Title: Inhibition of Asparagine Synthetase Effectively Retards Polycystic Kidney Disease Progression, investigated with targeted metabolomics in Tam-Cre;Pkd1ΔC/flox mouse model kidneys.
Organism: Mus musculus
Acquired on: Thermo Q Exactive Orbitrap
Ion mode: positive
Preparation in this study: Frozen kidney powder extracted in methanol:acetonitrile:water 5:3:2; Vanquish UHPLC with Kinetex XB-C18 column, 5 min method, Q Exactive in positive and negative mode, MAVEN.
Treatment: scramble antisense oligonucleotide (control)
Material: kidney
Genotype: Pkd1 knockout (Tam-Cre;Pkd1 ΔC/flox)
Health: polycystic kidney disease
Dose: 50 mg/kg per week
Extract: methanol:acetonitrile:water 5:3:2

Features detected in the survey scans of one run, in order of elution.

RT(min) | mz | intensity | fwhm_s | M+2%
3.79 | 92.006 | 4.8e5 | 1 | -
3.79 | 83.038 | 4.7e5 | 3 | -
3.79 | 152.047 | 4.6e5 | 1 | -
3.79 | 332.911 | 4.6e5 | 2 | -
3.79 | 182.022 | 4.5e5 | 2 | -
3.79 | 130.035 | 4.4e5 | 2 | -
3.79 | 311.633 | 4.1e5 | 3 | -
3.79 | 327.918 | 3.8e5 | 1 | -
3.79 | 133.975 | 3.7e5 | 3 | -
3.79 | 175.480 | 3.3e5 | 1 | -
3.79 | 792.590 | 3.2e5 | 5 | -
3.79 | 177.981 | 3.1e5 | 1 | -
3.79 | 153.033 | 3.1e5 | 1 | -
3.79 | 157.989 | 3.0e5 | 4 | -
3.79 | 160.984 | 2.8e5 | 1 | -
3.79 | 706.539 | 2.6e5 | 4 | -
3.79 | 791.578 | 2.5e5 | 3 | -
3.80 | 140.962 | 1.5e6 | 2 | -
3.80 | 161.970 | 1.4e6 | 2 | -
3.80 | 761.589 | 1.1e6 | 5 | -
3.80 | 113.519 | 9.3e5 | 3 | -
3.80 | 478.329 | 7.6e5 | 4 | -
3.80 | 105.520 | 7.1e5 | 1 | -
3.80 | 133.032 | 6.7e5 | 2 | -
3.80 | 114.559 | 6.2e5 | 2 | -
3.80 | 94.546 | 6.0e5 | 2 | -
3.80 | 101.010 | 5.8e5 | 2 | -
3.80 | 134.530 | 5.6e5 | 2 | -
3.80 | 102.509 | 5.0e5 | 2 | -
3.80 | 119.515 | 4.7e5 | 1 | -
3.80 | 123.040 | 4.6e5 | 2 | -
3.80 | 492.714 | 4.5e5 | 2 | -
3.80 | 92.005 | 4.5e5 | 2 | -
3.80 | 733.558 | 4.4e5 | 4 | -
3.80 | 431.749 | 4.1e5 | 3 | -
3.80 | 208.015 | 4.1e5 | 2 | -
3.80 | 176.492 | 4.1e5 | 2 | -
3.80 | 286.892 | 3.9e5 | 1 | -
3.80 | 145.981 | 3.9e5 | 3 | -
3.80 | 430.250 | 3.8e5 | 3 | -
3.80 | 158.972 | 3.7e5 | 2 | -
3.80 | 414.773 | 3.3e5 | 1 | -
3.80 | 736.576 | 3.1e5 | 5 | -
3.80 | 153.959 | 3.0e5 | 2 | -
3.80 | 271.895 | 3.0e5 | 1 | -
3.80 | 822.532 | 2.7e5 | 2 | -
3.80 | 420.746 | 2.7e5 | 2 | -
3.80 | 133.030 | 2.6e5 | 2 | -
3.80 | 169.984 | 2.3e5 | 3 | -
3.80 | 789.621 | 2.1e5 | 3 | -
3.80 | 361.168 | 1.9e5 | 1 | -
3.80 | 213.010 | 1.9e5 | 1 | -
3.80 | 144.957 | 1.9e5 | 1 | -
3.80 | 504.345 | 1.9e5 | 2 | -
3.80 | 125.986 | 1.2e6 | 3 | -
3.80 | 343.788 | 1.1e6 | 3 | -
3.80 | 153.993 | 1.0e6 | 2 | -
3.80 | 112.967 | 9.3e5 | 2 | -
3.80 | 438.298 | 8.4e5 | 2 | -
3.80 | 401.761 | 8.4e5 | 2 | -
3.80 | 117.026 | 5.0e5 | 4 | -
3.80 | 422.762 | 4.8e5 | 3 | -
3.80 | 196.994 | 4.6e5 | 3 | -
3.80 | 83.536 | 4.4e5 | 1 | -
3.80 | 203.022 | 4.4e5 | 2 | -
3.80 | 491.713 | 4.1e5 | 4 | -
3.80 | 410.751 | 4.0e5 | 2 | -
3.80 | 414.764 | 3.7e5 | 2 | -
3.80 | 433.298 | 3.2e5 | 4 | -
3.80 | 398.725 | 2.9e5 | 2 | -
3.80 | 118.029 | 2.7e5 | 2 | -
3.80 | 767.578 | 2.6e5 | 4 | -
3.80 | 74.060 | 2.6e5 | 4 | -
3.80 | 402.773 | 2.5e5 | 4 | -
3.80 | 409.226 | 2.4e5 | 3 | -
3.80 | 102.553 | 2.3e5 | 4 | -
3.80 | 326.937 | 2.1e5 | 2 | -
3.80 | 744.590 | 2.1e5 | 3 | -
3.80 | 434.298 | 2.0e5 | 2 | -
3.80 | 748.528 | 1.9e5 | 1 | -
3.81 | 122.547 | 1.4e6 | 4 | -
3.81 | 432.764 | 1.3e6 | 2 | -
3.81 | 168.999 | 1.1e6 | 2 | -
3.81 | 102.536 | 9.5e5 | 4 | -
3.81 | 420.764 | 9.1e5 | 4 | -
3.81 | 172.977 | 7.4e5 | 3 | -
3.81 | 410.762 | 7.1e5 | 2 | -
3.81 | 131.022 | 6.3e5 | 2 | -
3.81 | 740.523 | 6.1e5 | 5 | -
3.81 | 175.492 | 5.9e5 | 3 | -
3.81 | 393.740 | 5.9e5 | 4 | -
3.81 | 150.996 | 5.5e5 | 4 | -
3.81 | 163.984 | 4.4e5 | 2 | -
3.81 | 84.081 | 4.2e5 | 5 | -
3.81 | 418.250 | 4.0e5 | 3 | -
3.81 | 746.607 | 3.8e5 | 4 | -
3.81 | 271.917 | 3.5e5 | 2 | -
3.81 | 445.765 | 3.5e5 | 1 | -
3.81 | 422.750 | 3.2e5 | 4 | -
3.81 | 313.929 | 3.2e5 | 4 | -
3.81 | 429.740 | 3.1e5 | 2 | -
3.81 | 766.535 | 2.8e5 | 5 | -
3.81 | 342.278 | 2.8e5 | 4 | -
3.81 | 161.995 | 2.7e5 | 4 | -
3.81 | 237.020 | 2.6e5 | 4 | -
3.81 | 193.999 | 2.5e5 | 3 | -
3.81 | 504.214 | 2.2e5 | 4 | -
3.81 | 408.717 | 1.9e5 | 2 | -
3.81 | 422.266 | 1.9e5 | 2 | -
3.81 | 793.594 | 1.7e5 | 2 | -
3.81 | 415.261 | 1.5e6 | 3 | -
3.81 | 108.023 | 1.2e6 | 2 | -
3.81 | 137.037 | 1.2e6 | 2 | -
3.81 | 117.024 | 9.2e5 | 2 | -
3.81 | 422.732 | 9.0e5 | 2 | -
3.81 | 119.514 | 8.2e5 | 3 | -
3.81 | 137.988 | 7.5e5 | 12 | -
3.81 | 442.748 | 7.2e5 | 4 | -
3.81 | 161.494 | 6.7e5 | 2 | -
3.81 | 378.243 | 6.1e5 | 3 | -
3.81 | 96.011 | 5.1e5 | 2 | -
3.81 | 150.988 | 5.1e5 | 2 | -
3.81 | 701.560 | 5.1e5 | 4 | -
3.81 | 425.252 | 4.3e5 | 1 | -
3.81 | 123.049 | 3.8e5 | 1 | -
3.81 | 371.265 | 3.7e5 | 2 | -
3.81 | 389.727 | 3.6e5 | 3 | -
3.81 | 566.382 | 3.5e5 | 3 | -
3.81 | 110.542 | 3.4e5 | 5 | -
3.81 | 115.527 | 3.4e5 | 3 | -
3.81 | 169.977 | 3.0e5 | 3 | -
3.81 | 402.735 | 3.0e5 | 4 | -
3.81 | 105.516 | 2.3e5 | 2 | -
3.82 | 407.756 | 1.4e6 | 3 | -
3.82 | 178.991 | 1.4e6 | 2 | -
3.82 | 300.633 | 1.3e6 | 1 | -
3.82 | 464.314 | 1.2e6 | 2 | -
3.82 | 301.631 | 9.9e5 | 1 | -
3.82 | 165.983 | 7.5e5 | 2 | -
3.82 | 397.724 | 7.1e5 | 3 | -
3.82 | 352.291 | 6.7e5 | 3 | -
3.82 | 131.035 | 6.6e5 | 2 | -
3.82 | 131.023 | 6.1e5 | 2 | -
3.82 | 127.972 | 5.9e5 | 2 | -
3.82 | 411.740 | 5.9e5 | 3 | -
3.82 | 166.991 | 5.9e5 | 2 | -
3.82 | 96.515 | 5.1e5 | 3 | -
3.82 | 125.964 | 5.0e5 | 3 | -
3.82 | 193.504 | 4.8e5 | 2 | -
3.82 | 443.755 | 4.8e5 | 2 | -
3.82 | 291.647 | 4.3e5 | 1 | -
3.82 | 429.750 | 4.1e5 | 2 | -
3.82 | 298.635 | 3.7e5 | 2 | -
3.82 | 155.987 | 2.9e5 | 3 | -
3.82 | 126.030 | 2.5e5 | 2 | -
3.82 | 124.978 | 2.3e5 | 3 | -
3.82 | 288.633 | 1.5e6 | 1 | -
3.82 | 259.620 | 9.5e5 | 2 | -
3.82 | 111.039 | 9.4e5 | 3 | -
3.82 | 99.011 | 6.9e5 | 2 | -
3.82 | 191.001 | 5.5e5 | 1 | -
3.82 | 117.028 | 4.9e5 | 2 | -
3.82 | 417.750 | 4.7e5 | 3 | -
3.82 | 172.991 | 3.5e5 | 2 | -
3.82 | 379.251 | 3.3e5 | 3 | -
3.82 | 285.132 | 3.2e5 | 1 | -
3.83 | 139.963 | 8.8e5 | 4 | -
3.83 | 279.647 | 6.4e5 | 1 | -
3.83 | 289.631 | 6.0e5 | 1 | -
3.83 | 443.250 | 4.5e5 | 3 | -
3.83 | 503.713 | 3.1e5 | 5 | -
3.83 | 424.766 | 2.6e5 | 2 | -
3.83 | 221.994 | 2.0e5 | 8 | -
3.83 | 359.167 | 1.6e5 | 2 | -
3.83 | 494.324 | 1.1e6 | 2 | -
3.83 | 274.625 | 9.7e5 | 2 | -
3.83 | 113.029 | 2.6e5 | 2 | -
3.83 | 433.799 | 2.4e5 | 3 | -
3.83 | 344.289 | 2.4e5 | 2 | -
3.83 | 83.536 | 2.3e5 | 2 | -
3.84 | 131.023 | 3.9e5 | 3 | -
3.84 | 91.028 | 2.6e5 | 2 | -
3.84 | 449.726 | 2.6e5 | 1 | -
3.84 | 296.146 | 2.3e5 | 3 | -
3.84 | 174.957 | 1.4e5 | 1 | -
3.85 | 361.222 | 2.2e5 | 5 | -
3.85 | 441.189 | 2.1e5 | 3 | -
3.85 | 160.971 | 1.2e5 | 2 | -
3.86 | 87.510 | 1.4e5 | 2 | -
3.86 | 330.163 | 1.1e5 | 2 | -
3.86 | 195.102 | 1.0e5 | 3 | -
3.87 | 524.371 | 1.5e6 | 4 | -
3.87 | 310.664 | 4.1e5 | 5 | -
3.87 | 415.171 | 2.5e5 | 9 | -
3.87 | 121.065 | 1.4e5 | 2 | -
3.87 | 89.003 | 1.3e5 | 2 | -
3.87 | 119.029 | 5.3e5 | 4 | -
3.87 | 131.035 | 4.7e5 | 2 | -
3.87 | 117.028 | 4.0e5 | 1 | -
3.87 | 596.356 | 1.8e5 | 4 | -
